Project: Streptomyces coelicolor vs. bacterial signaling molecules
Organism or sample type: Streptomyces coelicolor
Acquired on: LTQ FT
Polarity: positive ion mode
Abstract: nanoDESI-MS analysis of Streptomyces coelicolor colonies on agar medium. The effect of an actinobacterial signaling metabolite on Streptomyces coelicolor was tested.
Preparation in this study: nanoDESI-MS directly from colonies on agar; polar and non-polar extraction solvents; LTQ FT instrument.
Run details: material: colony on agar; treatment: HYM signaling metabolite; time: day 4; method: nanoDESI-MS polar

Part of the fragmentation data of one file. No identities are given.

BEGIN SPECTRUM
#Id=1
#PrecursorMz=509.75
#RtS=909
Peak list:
208.97 = 58,
295.13 = 41,
311.09 = 58,
329.07 = 978,
330.07 = 131,
364.11 = 163,
365.07 = 139,
392.24 = 82,
394.13 = 47,
419.09 = 163,
445.14 = 65,
465.20 = 44,
474.62 = 39,
475.13 = 999,
476.12 = 199,
488.06 = 43,
490.27 = 213,
491.13 = 757,
492.12 = 220,
493.17 = 95,
499.21 = 61,
500.10 = 73
END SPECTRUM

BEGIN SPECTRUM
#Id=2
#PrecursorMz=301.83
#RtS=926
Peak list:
154.91 = 312,
186.09 = 154,
234.95 = 82,
243.09 = 251,
245.04 = 400,
259.00 = 424,
259.96 = 91,
271.27 = 44,
274.15 = 396,
275.22 = 264,
283.11 = 999,
284.13 = 789,
288.27 = 132
END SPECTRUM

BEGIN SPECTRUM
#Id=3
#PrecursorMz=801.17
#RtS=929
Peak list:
293.32 = 94,
392.37 = 158,
408.36 = 57,
447.41 = 81,
531.46 = 220,
545.56 = 291,
559.49 = 286,
573.50 = 89,
654.22 = 86,
702.58 = 94,
733.85 = 113,
741.46 = 166,
751.41 = 119,
765.95 = 89,
769.63 = 135,
771.46 = 191,
781.15 = 238,
782.18 = 999,
782.94 = 506,
783.54 = 718,
785.51 = 94,
786.51 = 255
END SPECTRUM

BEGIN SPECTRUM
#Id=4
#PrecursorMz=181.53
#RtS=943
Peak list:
69.94 = 133,
83.91 = 33,
96.96 = 55,
111.88 = 67,
118.88 = 999,
119.90 = 43,
124.91 = 467,
126.00 = 28,
134.97 = 57,
135.96 = 344,
136.98 = 157,
137.89 = 61,
138.89 = 48,
139.81 = 653,
151.91 = 38,
152.96 = 548,
153.89 = 286,
155.07 = 34,
157.84 = 51,
162.93 = 241,
163.95 = 195,
164.89 = 941
END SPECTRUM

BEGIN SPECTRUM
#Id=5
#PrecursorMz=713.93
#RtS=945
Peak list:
267.14 = 112,
303.30 = 314,
385.22 = 426,
395.34 = 154,
401.18 = 93,
513.48 = 221,
528.54 = 113,
550.33 = 99,
566.16 = 241,
584.34 = 233,
594.34 = 249,
595.34 = 460,
597.35 = 193,
598.44 = 85,
599.22 = 96,
668.14 = 522,
669.20 = 254,
683.36 = 103,
694.28 = 877,
695.25 = 999,
696.25 = 416,
697.16 = 216
END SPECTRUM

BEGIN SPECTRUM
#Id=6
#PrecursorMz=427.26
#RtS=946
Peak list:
160.97 = 160,
161.86 = 21,
174.97 = 51,
177.11 = 31,
201.11 = 20,
228.95 = 70,
232.22 = 35,
366.19 = 54,
367.17 = 22,
376.28 = 22,
380.29 = 77,
381.10 = 91,
382.22 = 27,
394.23 = 296,
395.26 = 59,
398.37 = 57,
408.25 = 999,
409.22 = 320,
410.22 = 39,
411.25 = 53,
417.38 = 38
END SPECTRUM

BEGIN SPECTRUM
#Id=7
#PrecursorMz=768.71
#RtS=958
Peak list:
454.07 = 128,
537.23 = 71,
551.37 = 70,
554.33 = 155,
567.38 = 77,
568.28 = 762,
569.43 = 307,
622.32 = 116,
649.33 = 81,
650.25 = 749,
651.28 = 475,
652.26 = 164,
667.33 = 146,
668.32 = 314,
669.44 = 93,
732.25 = 94,
733.31 = 204,
734.33 = 72,
749.34 = 156,
750.40 = 547,
751.36 = 999,
752.35 = 324
END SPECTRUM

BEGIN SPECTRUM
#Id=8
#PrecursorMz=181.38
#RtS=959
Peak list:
69.89 = 164,
96.91 = 49,
111.97 = 89,
118.87 = 999,
119.84 = 41,
124.88 = 398,
133.89 = 156,
135.03 = 74,
135.93 = 319,
136.89 = 149,
137.90 = 79,
138.91 = 56,
139.85 = 615,
152.02 = 100,
152.92 = 573,
153.85 = 292,
154.97 = 61,
157.71 = 51,
162.06 = 64,
162.89 = 261,
163.94 = 186,
164.90 = 764
END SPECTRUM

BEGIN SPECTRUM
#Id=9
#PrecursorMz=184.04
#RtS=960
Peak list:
66.82 = 213,
68.93 = 126,
69.83 = 340,
84.78 = 118,
94.88 = 119,
98.84 = 314,
108.90 = 784,
109.92 = 113,
113.01 = 119,
126.87 = 121,
136.93 = 377,
137.87 = 262,
138.96 = 221,
140.97 = 105,
142.86 = 847,
153.92 = 426,
154.95 = 919,
155.93 = 263,
164.93 = 914,
165.95 = 999,
167.03 = 376,
174.16 = 242
END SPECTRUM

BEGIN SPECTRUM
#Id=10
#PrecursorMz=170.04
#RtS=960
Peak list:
69.93 = 40,
94.94 = 42,
123.92 = 21,
128.83 = 124,
140.98 = 91,
142.00 = 70,
150.96 = 283,
151.89 = 999,
152.89 = 131
END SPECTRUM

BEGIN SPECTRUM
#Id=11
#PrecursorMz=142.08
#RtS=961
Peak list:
69.92 = 252,
84.03 = 94,
94.96 = 210,
96.14 = 56,
97.91 = 999,
98.77 = 31,
111.90 = 261,
113.01 = 200,
114.01 = 197,
115.03 = 205,
115.83 = 93,
123.04 = 482,
123.99 = 619,
125.02 = 176,
131.92 = 100
END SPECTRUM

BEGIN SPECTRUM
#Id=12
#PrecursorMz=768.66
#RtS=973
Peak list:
454.10 = 169,
468.22 = 79,
469.26 = 78,
537.19 = 75,
554.34 = 118,
568.24 = 787,
569.25 = 292,
622.32 = 123,
649.27 = 102,
650.22 = 810,
651.26 = 500,
652.42 = 130,
667.36 = 124,
668.31 = 345,
669.28 = 102,
732.20 = 88,
733.34 = 184,
734.31 = 102,
749.36 = 124,
750.42 = 561,
751.40 = 999,
752.37 = 342
END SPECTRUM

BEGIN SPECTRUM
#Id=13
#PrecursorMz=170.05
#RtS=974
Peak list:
69.89 = 52,
94.94 = 42,
112.82 = 23,
124.03 = 26,
128.88 = 32,
141.01 = 122,
141.98 = 43,
150.95 = 571,
151.91 = 999,
152.87 = 72
END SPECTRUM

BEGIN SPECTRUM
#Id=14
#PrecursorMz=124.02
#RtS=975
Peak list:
69.87 = 53,
80.84 = 79,
81.79 = 368,
82.89 = 247,
94.88 = 999,
95.85 = 94,
96.87 = 31,
99.80 = 47,
100.88 = 74,
105.89 = 50
END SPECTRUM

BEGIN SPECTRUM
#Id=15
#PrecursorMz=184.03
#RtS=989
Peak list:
66.79 = 236,
69.82 = 441,
82.87 = 150,
94.93 = 161,
98.82 = 362,
108.86 = 840,
112.87 = 126,
126.89 = 138,
136.99 = 456,
137.95 = 341,
138.93 = 224,
140.99 = 136,
141.91 = 167,
142.83 = 911,
153.89 = 389,
154.92 = 943,
155.95 = 253,
164.97 = 999,
165.92 = 884,
166.90 = 461,
173.91 = 149,
174.62 = 158
END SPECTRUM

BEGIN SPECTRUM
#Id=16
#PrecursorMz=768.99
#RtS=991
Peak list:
454.26 = 82,
469.21 = 102,
537.27 = 54,
551.40 = 53,
568.34 = 329,
569.38 = 450,
622.35 = 106,
623.37 = 79,
650.33 = 425,
651.30 = 594,
652.45 = 190,
653.37 = 89,
667.58 = 83,
668.39 = 143,
669.44 = 239,
725.26 = 99,
733.49 = 65,
734.53 = 184,
750.25 = 373,
751.30 = 999,
752.37 = 720,
753.53 = 51
END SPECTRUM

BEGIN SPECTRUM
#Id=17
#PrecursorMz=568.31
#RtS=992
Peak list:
270.04 = 122,
297.14 = 111,
307.14 = 251,
325.14 = 114,
348.27 = 61,
349.45 = 43,
407.45 = 52,
467.01 = 239,
468.25 = 999,
469.31 = 279,
470.27 = 45,
483.00 = 43,
485.21 = 213,
486.69 = 120,
523.41 = 182,
549.24 = 147
END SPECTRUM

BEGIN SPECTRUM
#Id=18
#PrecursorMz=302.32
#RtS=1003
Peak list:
154.93 = 99,
184.98 = 69,
186.07 = 122,
205.00 = 90,
216.98 = 229,
235.17 = 92,
243.02 = 263,
245.00 = 129,
256.08 = 166,
257.06 = 119,
258.97 = 999,
259.95 = 209,
271.99 = 74,
273.15 = 125,
274.06 = 211,
275.02 = 274,
283.04 = 975,
284.03 = 838,
285.03 = 407,
286.11 = 111,
288.16 = 88,
293.77 = 68
END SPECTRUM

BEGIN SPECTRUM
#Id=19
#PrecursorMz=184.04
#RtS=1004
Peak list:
66.77 = 102,
69.85 = 271,
82.79 = 75,
84.83 = 87,
95.93 = 78,
98.83 = 151,
108.94 = 437,
112.96 = 83,
126.91 = 102,
136.96 = 207,
137.95 = 168,
138.90 = 149,
141.88 = 70,
142.85 = 999,
153.88 = 235,
154.92 = 531,
155.91 = 156,
160.86 = 74,
164.94 = 619,
165.98 = 530,
166.95 = 281,
174.45 = 70
END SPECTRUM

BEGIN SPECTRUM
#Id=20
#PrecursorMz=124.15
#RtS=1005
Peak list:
69.99 = 54,
80.83 = 71,
81.78 = 191,
82.75 = 180,
94.87 = 999,
95.96 = 118,
100.87 = 42,
105.90 = 52
END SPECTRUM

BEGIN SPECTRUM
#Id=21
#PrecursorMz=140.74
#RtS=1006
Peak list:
73.90 = 577,
74.99 = 21,
80.92 = 22,
95.83 = 999,
96.90 = 43,
97.90 = 21,
98.76 = 133,
111.97 = 50,
112.92 = 23,
113.90 = 27,
121.85 = 26,
122.81 = 24
END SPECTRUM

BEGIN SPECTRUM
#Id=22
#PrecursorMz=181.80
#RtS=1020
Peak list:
66.87 = 21,
69.89 = 48,
108.87 = 74,
111.95 = 23,
118.84 = 301,
120.00 = 25,
124.87 = 149,
125.97 = 24,
135.92 = 249,
136.93 = 46,
137.93 = 29,
139.79 = 138,
140.87 = 40,
152.95 = 160,
153.99 = 117,
155.02 = 56,
162.93 = 89,
163.97 = 66,
164.89 = 999
END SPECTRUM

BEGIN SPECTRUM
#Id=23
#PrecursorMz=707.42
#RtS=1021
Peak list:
365.11 = 90,
424.91 = 59,
464.27 = 50,
538.09 = 58,
560.14 = 97,
561.10 = 70,
591.37 = 474,
592.45 = 79,
593.30 = 177,
609.30 = 116,
631.94 = 64,
634.17 = 81,
649.18 = 58,
661.46 = 55,
662.37 = 136,
663.11 = 93,
670.30 = 99,
683.83 = 77,
688.17 = 999,
689.17 = 764,
690.17 = 434,
691.18 = 139
END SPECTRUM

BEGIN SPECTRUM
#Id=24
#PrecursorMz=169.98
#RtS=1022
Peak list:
69.83 = 50,
94.98 = 65,
111.72 = 27,
113.96 = 24,
122.97 = 23,
123.96 = 32,
126.03 = 23,
128.95 = 70,
140.94 = 135,
141.90 = 99,
150.89 = 449,
151.88 = 999,
152.93 = 141
END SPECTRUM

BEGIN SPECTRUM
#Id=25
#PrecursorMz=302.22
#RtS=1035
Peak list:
154.96 = 79,
185.06 = 73,
186.02 = 87,
190.99 = 75,
205.09 = 75,
217.07 = 255,
240.95 = 133,
243.00 = 264,
244.98 = 365,
246.08 = 79,
256.05 = 234,
257.04 = 79,
258.91 = 999,
260.09 = 180,
261.04 = 100,
270.89 = 138,
273.01 = 168,
274.21 = 160,
275.20 = 168,
283.04 = 948,
284.05 = 878,
285.05 = 260
END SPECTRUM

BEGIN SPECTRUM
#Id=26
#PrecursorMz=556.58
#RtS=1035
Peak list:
213.95 = 511,
274.03 = 80,
333.16 = 67,
393.13 = 85,
408.18 = 70,
409.24 = 63,
427.19 = 83,
440.17 = 95,
441.28 = 126,
459.23 = 615,
495.15 = 129,
496.03 = 80,
498.15 = 69,
511.16 = 221,
512.28 = 168,
513.22 = 186,
525.36 = 70,
537.20 = 999,
538.19 = 904,
539.08 = 527,
540.20 = 144,
547.22 = 110
END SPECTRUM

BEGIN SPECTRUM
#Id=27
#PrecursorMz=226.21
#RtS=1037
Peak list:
83.95 = 22,
95.96 = 21,
128.98 = 57,
134.92 = 32,
164.90 = 42,
167.02 = 27,
168.97 = 43,
178.95 = 37,
180.08 = 32,
181.08 = 31,
182.04 = 28,
191.19 = 34,
195.01 = 58,
197.06 = 163,
198.09 = 57,
199.12 = 25,
206.97 = 288,
208.07 = 154,
209.05 = 999,
209.94 = 104
END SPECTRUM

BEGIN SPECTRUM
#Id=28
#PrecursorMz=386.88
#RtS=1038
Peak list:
164.99 = 96,
224.94 = 99,
249.04 = 327,
271.19 = 69,
287.21 = 127,
288.20 = 103,
324.19 = 90,
326.11 = 213,
327.19 = 54,
340.15 = 57,
341.21 = 92,
342.20 = 197,
343.17 = 176,
344.27 = 56,
351.21 = 89,
356.20 = 54,
358.19 = 71,
368.10 = 964,
369.16 = 999,
370.24 = 195,
377.00 = 293,
377.78 = 163
END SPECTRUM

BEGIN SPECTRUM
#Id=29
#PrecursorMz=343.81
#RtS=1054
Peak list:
191.10 = 119,
197.04 = 37,
206.99 = 249,
214.02 = 111,
215.01 = 59,
227.05 = 70,
258.13 = 39,
259.04 = 113,
274.99 = 83,
283.05 = 156,
284.05 = 58,
297.04 = 91,
299.11 = 161,
300.22 = 52,
301.14 = 99,
313.09 = 42,
315.15 = 73,
325.04 = 999,
326.17 = 519,
327.11 = 237,
333.69 = 42,
334.43 = 91
END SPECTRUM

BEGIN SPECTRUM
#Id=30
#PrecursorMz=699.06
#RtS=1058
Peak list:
295.17 = 41,
299.22 = 43,
311.32 = 36,
360.31 = 392,
361.24 = 48,
369.15 = 51,
411.31 = 70,
425.37 = 128,
439.46 = 40,
551.41 = 999,
552.53 = 358,
553.58 = 91,
561.71 = 113,
562.72 = 266,
579.55 = 62,
629.78 = 86,
630.71 = 285,
651.88 = 156,
652.83 = 127,
679.55 = 357,
680.53 = 506,
681.56 = 197
END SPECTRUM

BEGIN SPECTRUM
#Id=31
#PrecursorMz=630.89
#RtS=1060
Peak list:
447.27 = 47,
492.77 = 107,
494.05 = 542,
494.98 = 166,
561.96 = 999,
562.94 = 770
END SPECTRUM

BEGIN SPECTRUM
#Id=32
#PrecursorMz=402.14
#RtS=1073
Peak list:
166.04 = 73,
201.05 = 612,
210.06 = 70,
250.10 = 89,
270.23 = 64,
272.19 = 80,
283.16 = 82,
286.13 = 97,
288.03 = 93,
301.27 = 71,
341.08 = 67,
342.09 = 71,
355.14 = 57,
357.15 = 402,
358.18 = 88,
365.10 = 143,
372.18 = 61,
383.20 = 999,
384.12 = 521,
385.17 = 139,
392.19 = 113,
392.94 = 133
END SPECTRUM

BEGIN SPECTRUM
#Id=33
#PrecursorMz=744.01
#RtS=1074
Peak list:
283.15 = 30,
319.22 = 982,
320.22 = 23,
326.09 = 34,
343.49 = 26,
401.21 = 550,
402.19 = 31,
423.32 = 24,
425.21 = 851,
513.26 = 31,
542.41 = 35,
543.36 = 745,
544.29 = 24,
623.47 = 27,
624.30 = 31,
625.30 = 999,
626.27 = 37,
679.35 = 39,
699.39 = 26,
700.06 = 27,
725.21 = 147,
726.06 = 123
END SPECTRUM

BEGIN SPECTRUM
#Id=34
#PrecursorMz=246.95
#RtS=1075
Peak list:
120.94 = 100,
129.01 = 183,
132.96 = 100,
147.04 = 88,
156.01 = 118,
185.87 = 491,
186.92 = 94,
189.02 = 88,
200.07 = 97,
201.07 = 143,
202.07 = 225,
203.05 = 125,
204.01 = 190,
204.99 = 121,
216.98 = 112,
218.09 = 707,
218.99 = 550,
219.95 = 92,
228.00 = 999,
228.96 = 855,
230.06 = 154,
231.07 = 122
END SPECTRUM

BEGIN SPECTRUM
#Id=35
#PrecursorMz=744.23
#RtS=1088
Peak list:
283.19 = 43,
319.18 = 999,
320.17 = 99,
343.35 = 28,
383.22 = 23,
401.19 = 652,
402.20 = 72,
425.19 = 949,
426.33 = 159,
519.41 = 30,
543.38 = 684,
544.36 = 115,
625.32 = 955,
626.32 = 178,
725.41 = 69,
726.34 = 43
END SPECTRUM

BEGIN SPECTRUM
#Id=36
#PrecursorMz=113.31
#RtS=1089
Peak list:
68.87 = 30,
69.77 = 274,
71.82 = 166,
82.82 = 999,
83.81 = 739,
84.93 = 216,
85.89 = 91,
93.89 = 27,
94.82 = 364,
95.95 = 150
END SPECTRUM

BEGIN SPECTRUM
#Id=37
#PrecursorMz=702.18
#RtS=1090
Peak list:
201.04 = 254,
303.30 = 109,
304.31 = 73,
319.21 = 999,
320.29 = 106,
382.39 = 179,
383.20 = 800,
384.24 = 87,
385.17 = 113,
386.21 = 84,
401.15 = 506,
500.44 = 165,
501.35 = 569,
502.47 = 110,
581.29 = 77,
582.38 = 272,
583.31 = 883,
584.33 = 107,
657.27 = 75,
682.32 = 159,
683.29 = 295,
684.29 = 181
END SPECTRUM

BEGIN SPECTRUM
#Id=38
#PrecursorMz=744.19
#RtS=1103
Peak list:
283.07 = 35,
284.14 = 21,
319.18 = 999,
320.20 = 111,
343.38 = 28,
383.27 = 23,
401.19 = 717,
402.22 = 113,
424.63 = 30,
425.25 = 959,
426.24 = 183,
519.31 = 44,
543.36 = 695,
544.48 = 178,
624.31 = 21,
625.34 = 939,
626.34 = 212,
725.38 = 78,
726.23 = 57
END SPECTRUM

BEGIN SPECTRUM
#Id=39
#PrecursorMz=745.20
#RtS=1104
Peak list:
283.18 = 31,
319.14 = 774,
320.16 = 338,
321.17 = 26,
401.18 = 445,
402.16 = 305,
425.22 = 524,
426.24 = 652,
427.36 = 22,
485.42 = 22,
519.37 = 25,
543.37 = 388,
544.41 = 577,
545.33 = 43,
625.29 = 367,
626.33 = 999,
627.21 = 52,
700.46 = 34,
725.52 = 22,
726.16 = 78,
726.69 = 64,
727.29 = 47
END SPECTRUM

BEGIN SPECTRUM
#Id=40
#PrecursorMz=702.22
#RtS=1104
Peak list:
201.15 = 172,
303.29 = 108,
319.14 = 999,
320.22 = 200,
381.20 = 108,
382.36 = 150,
383.19 = 856,
384.21 = 196,
386.21 = 90,
401.17 = 546,
402.19 = 95,
500.30 = 112,
501.31 = 630,
502.40 = 132,
580.03 = 95,
582.30 = 202,
583.30 = 867,
584.31 = 196,
682.38 = 156,
683.19 = 307,
684.20 = 235,
685.22 = 192
END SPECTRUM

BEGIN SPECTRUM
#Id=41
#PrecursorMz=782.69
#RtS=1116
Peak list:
454.07 = 138,
455.18 = 66,
483.28 = 99,
537.20 = 79,
554.25 = 66,
555.29 = 60,
582.26 = 525,
583.23 = 484,
636.34 = 74,
637.42 = 111,
664.18 = 617,
665.22 = 754,
666.33 = 165,
667.30 = 66,
681.37 = 236,
682.38 = 400,
683.28 = 276,
747.40 = 129,
748.44 = 158,
764.40 = 320,
765.33 = 999,
766.45 = 684
END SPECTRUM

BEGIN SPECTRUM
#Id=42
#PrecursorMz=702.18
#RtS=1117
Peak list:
201.00 = 213,
303.16 = 85,
304.16 = 79,
319.19 = 999,
320.34 = 124,
381.25 = 91,
382.23 = 109,
383.14 = 771,
384.17 = 83,
386.31 = 73,
401.18 = 500,
402.17 = 74,
500.44 = 123,
501.39 = 628,
502.41 = 143,
582.36 = 234,
583.26 = 841,
584.23 = 151,
657.16 = 73,
682.39 = 106,
683.25 = 228,
684.17 = 155
END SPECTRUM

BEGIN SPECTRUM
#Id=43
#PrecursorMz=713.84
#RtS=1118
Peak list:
303.19 = 746,
304.26 = 207,
319.16 = 543,
385.21 = 895,
386.25 = 222,
395.29 = 887,
396.38 = 157,
401.23 = 261,
513.30 = 653,
529.42 = 286,
566.10 = 170,
594.25 = 187,
595.39 = 999,
596.41 = 153,
599.31 = 154,
668.18 = 311,
669.12 = 254,
670.17 = 142,
694.18 = 592,
695.28 = 858,
696.21 = 513,
697.24 = 189
END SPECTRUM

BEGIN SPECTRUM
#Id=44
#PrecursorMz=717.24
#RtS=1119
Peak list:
284.19 = 35,
319.23 = 886,
320.27 = 147,
397.21 = 731,
398.24 = 188,
399.37 = 31,
401.22 = 534,
402.21 = 112,
484.30 = 26,
515.39 = 651,
516.37 = 173,
517.47 = 40,
519.22 = 64,
570.06 = 24,
597.28 = 999,
598.31 = 289,
599.31 = 68,
673.38 = 28,
697.32 = 83,
698.30 = 87,
699.21 = 83,
700.21 = 54
END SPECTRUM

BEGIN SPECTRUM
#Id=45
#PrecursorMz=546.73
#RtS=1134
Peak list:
227.13 = 124,
264.04 = 130,
303.27 = 273,
345.32 = 235,
361.25 = 107,
381.08 = 99,
385.27 = 322,
398.95 = 327,
400.07 = 83,
414.09 = 93,
417.09 = 96,
427.30 = 367,
448.29 = 98,
485.23 = 90,
501.18 = 162,
502.16 = 189,
503.14 = 136,
527.18 = 792,
528.18 = 999,
529.11 = 536,
530.12 = 328,
536.17 = 94
END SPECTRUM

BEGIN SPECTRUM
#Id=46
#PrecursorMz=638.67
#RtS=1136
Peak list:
262.16 = 239,
319.23 = 140,
373.26 = 124,
391.22 = 214,
437.27 = 132,
439.29 = 196,
506.18 = 306,
508.05 = 113,
519.33 = 147,
522.17 = 236,
524.22 = 132,
539.29 = 306,
576.49 = 150,
593.18 = 197,
594.20 = 203,
595.15 = 114,
602.16 = 145,
619.19 = 999,
620.23 = 940,
621.24 = 368,
622.21 = 171,
628.30 = 162
END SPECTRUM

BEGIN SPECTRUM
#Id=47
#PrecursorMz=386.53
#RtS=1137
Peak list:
175.09 = 102,
215.07 = 87,
240.10 = 76,
248.99 = 303,
267.15 = 146,
268.05 = 97,
270.10 = 140,
271.09 = 79,
286.15 = 99,
287.07 = 410,
325.09 = 96,
326.07 = 128,
341.19 = 196,
342.15 = 124,
355.06 = 93,
355.84 = 77,
358.12 = 91,
367.12 = 950,
368.11 = 999,
369.17 = 274,
376.44 = 507,
377.27 = 104
END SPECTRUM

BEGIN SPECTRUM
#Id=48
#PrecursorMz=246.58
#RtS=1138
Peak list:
120.00 = 62,
129.02 = 127,
155.99 = 104,
156.96 = 62,
158.83 = 62,
178.05 = 66,
185.91 = 474,
189.03 = 103,
200.05 = 77,
201.08 = 68,
202.08 = 184,
203.01 = 75,
203.95 = 257,
204.99 = 130,
217.12 = 79,
218.02 = 518,
219.00 = 560,
228.01 = 999,
229.00 = 554,
230.12 = 83,
236.62 = 115,
237.15 = 104
END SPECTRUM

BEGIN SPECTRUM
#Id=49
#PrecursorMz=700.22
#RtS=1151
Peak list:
267.04 = 106,
303.14 = 892,
304.22 = 100,
319.22 = 425,
367.31 = 95,
381.21 = 705,
382.25 = 105,
385.18 = 935,
386.34 = 171,
401.31 = 98,
479.07 = 122,
499.41 = 539,
514.89 = 105,
515.54 = 139,
552.06 = 90,
553.26 = 90,
580.30 = 137,
581.39 = 999,
582.34 = 188,
681.30 = 390,
682.28 = 481,
683.22 = 176
END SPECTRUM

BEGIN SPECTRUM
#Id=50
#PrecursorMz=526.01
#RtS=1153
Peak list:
244.06 = 174,
244.99 = 258,
305.06 = 94,
323.20 = 158,
341.16 = 513,
345.12 = 85,
354.17 = 150,
365.08 = 202,
379.10 = 165,
398.07 = 99,
425.25 = 110,
436.10 = 195,
453.06 = 83,
465.17 = 152,
466.96 = 94,
481.15 = 199,
497.08 = 107,
507.23 = 999,
508.21 = 649,
509.08 = 474,
515.73 = 157,
516.30 = 101
END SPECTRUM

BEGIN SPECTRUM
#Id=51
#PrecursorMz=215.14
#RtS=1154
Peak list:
69.84 = 188,
116.01 = 103,
117.04 = 46,
153.93 = 118,
154.83 = 87,
156.03 = 22,
168.05 = 56,
168.91 = 152,
169.96 = 22,
170.94 = 456,
171.99 = 43,
173.02 = 27,
174.12 = 27,
185.02 = 26,
185.97 = 114,
186.93 = 194,
188.01 = 23,
194.99 = 24,
195.93 = 246,
196.96 = 999,
197.87 = 200,
199.06 = 25
END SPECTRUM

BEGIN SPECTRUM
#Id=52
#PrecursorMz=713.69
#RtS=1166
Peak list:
303.21 = 79,
370.07 = 195,
371.22 = 123,
544.49 = 102,
552.09 = 66,
553.22 = 124,
565.01 = 95,
566.06 = 542,
567.15 = 269,
581.23 = 70,
584.15 = 101,
595.34 = 168,
649.22 = 120,
668.25 = 523,
669.28 = 196,
670.30 = 122,
673.63 = 70,
682.36 = 104,
694.21 = 729,
695.30 = 999,
696.31 = 321,
697.08 = 115
END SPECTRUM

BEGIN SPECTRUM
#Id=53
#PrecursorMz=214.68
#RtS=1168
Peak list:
69.85 = 60,
70.92 = 25,
115.91 = 40,
152.86 = 31,
154.04 = 76,
155.01 = 44,
168.05 = 54,
169.09 = 67,
170.93 = 417,
172.04 = 31,
172.96 = 58,
184.94 = 22,
186.07 = 116,
187.05 = 102,
195.92 = 380,
196.93 = 999,
198.08 = 57,
205.59 = 30
END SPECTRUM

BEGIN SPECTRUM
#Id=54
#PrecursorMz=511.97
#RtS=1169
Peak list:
229.09 = 280,
271.07 = 129,
288.98 = 167,
289.97 = 97,
329.21 = 69,
331.05 = 595,
332.06 = 122,
349.12 = 307,
350.04 = 63,
365.14 = 164,
366.03 = 88,
381.05 = 81,
383.04 = 57,
400.12 = 259,
437.00 = 102,
466.95 = 57,
468.33 = 57,
475.27 = 358,
477.07 = 246,
493.05 = 947,
494.03 = 999,
495.17 = 183
END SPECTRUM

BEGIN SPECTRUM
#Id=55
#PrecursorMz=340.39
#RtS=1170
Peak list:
156.03 = 28,
198.18 = 31,
199.13 = 45,
210.05 = 32,
213.22 = 27,
216.94 = 103,
226.01 = 33,
227.07 = 39,
240.15 = 27,
241.12 = 52,
244.06 = 36,
255.26 = 28,
257.01 = 238,
269.21 = 25,
283.26 = 44,
297.14 = 33,
304.22 = 415,
305.27 = 67,
321.05 = 146,
322.22 = 999,
323.18 = 275,
324.09 = 32
END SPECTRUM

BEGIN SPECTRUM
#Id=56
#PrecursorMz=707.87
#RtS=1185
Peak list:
365.12 = 594,
424.91 = 211,
467.23 = 55,
484.68 = 54,
542.09 = 80,
559.01 = 82,
561.09 = 86,
577.15 = 72,
591.32 = 999,
592.40 = 58,
593.40 = 151,
594.86 = 46,
623.86 = 82,
634.32 = 53,
647.46 = 68,
664.03 = 164,
680.27 = 89,
688.27 = 692,
689.12 = 910,
690.04 = 434,
691.18 = 168,
694.40 = 50
END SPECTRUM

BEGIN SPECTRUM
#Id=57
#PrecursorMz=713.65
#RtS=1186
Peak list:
369.95 = 91,
456.10 = 107,
528.90 = 133,
553.03 = 88,
566.12 = 314,
567.03 = 160,
568.09 = 127,
584.09 = 88,
594.09 = 72,
595.32 = 111,
597.16 = 123,
622.09 = 62,
653.08 = 78,
667.36 = 60,
668.22 = 709,
669.37 = 317,
685.23 = 76,
694.09 = 670,
695.24 = 999,
696.17 = 520,
697.20 = 134,
703.72 = 57
END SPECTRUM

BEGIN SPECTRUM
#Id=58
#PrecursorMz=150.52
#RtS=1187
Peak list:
94.01 = 38,
101.87 = 29,
103.84 = 331,
107.94 = 64,
108.99 = 79,
109.95 = 27,
119.96 = 97,
121.01 = 22,
121.87 = 218,
123.01 = 40,
129.97 = 100,
131.83 = 491,
132.84 = 999
END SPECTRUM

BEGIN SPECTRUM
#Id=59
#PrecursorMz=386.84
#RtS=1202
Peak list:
225.04 = 92,
239.99 = 76,
241.03 = 74,
248.98 = 457,
267.09 = 72,
271.09 = 96,
286.16 = 74,
288.15 = 124,
315.19 = 75,
326.17 = 129,
340.09 = 97,
341.08 = 107,
342.14 = 146,
343.15 = 165,
350.10 = 96,
350.89 = 71,
355.45 = 98,
368.04 = 999,
369.15 = 977,
370.25 = 267,
376.85 = 287,
377.85 = 203
END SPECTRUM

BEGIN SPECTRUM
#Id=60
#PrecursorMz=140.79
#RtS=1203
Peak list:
73.85 = 556,
74.84 = 30,
80.93 = 22,
95.84 = 999,
96.84 = 50,
97.80 = 22,
98.79 = 140,
111.88 = 35,
112.92 = 52,
113.92 = 28,
121.84 = 24,
122.93 = 32
END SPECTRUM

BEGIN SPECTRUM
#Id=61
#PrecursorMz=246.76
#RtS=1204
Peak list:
148.18 = 97,
156.05 = 104,
163.10 = 149,
174.08 = 81,
177.09 = 83,
185.92 = 904,
186.92 = 90,
189.00 = 139,
191.13 = 99,
200.09 = 127,
202.10 = 250,
203.08 = 112,
203.96 = 579,
205.08 = 83,
218.08 = 662,
219.09 = 845,
219.98 = 246,
228.02 = 999,
229.08 = 608,
230.05 = 251,
230.96 = 112,
236.92 = 184
END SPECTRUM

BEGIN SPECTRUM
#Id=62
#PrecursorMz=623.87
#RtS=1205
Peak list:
223.13 = 67,
306.26 = 71,
323.19 = 345,
405.36 = 74,
406.29 = 179,
423.13 = 806,
453.12 = 98,
476.84 = 61,
506.30 = 106,
510.17 = 68,
523.25 = 999,
527.23 = 57,
565.06 = 56,
579.33 = 93,
580.19 = 64,
587.40 = 82,
604.35 = 71,
605.07 = 518,
606.17 = 978,
607.17 = 132,
607.98 = 78,
614.35 = 71
END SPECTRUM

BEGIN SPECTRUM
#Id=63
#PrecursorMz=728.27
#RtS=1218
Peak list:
267.07 = 133,
303.22 = 635,
304.28 = 70,
319.14 = 999,
385.21 = 612,
386.18 = 191,
401.15 = 585,
409.24 = 716,
410.31 = 263,
411.18 = 763,
425.11 = 63,
527.35 = 403,
528.35 = 101,
529.35 = 670,
543.41 = 126,
609.32 = 740,
610.43 = 260,
611.31 = 477,
708.94 = 68,
709.56 = 64,
710.31 = 187,
711.30 = 119
END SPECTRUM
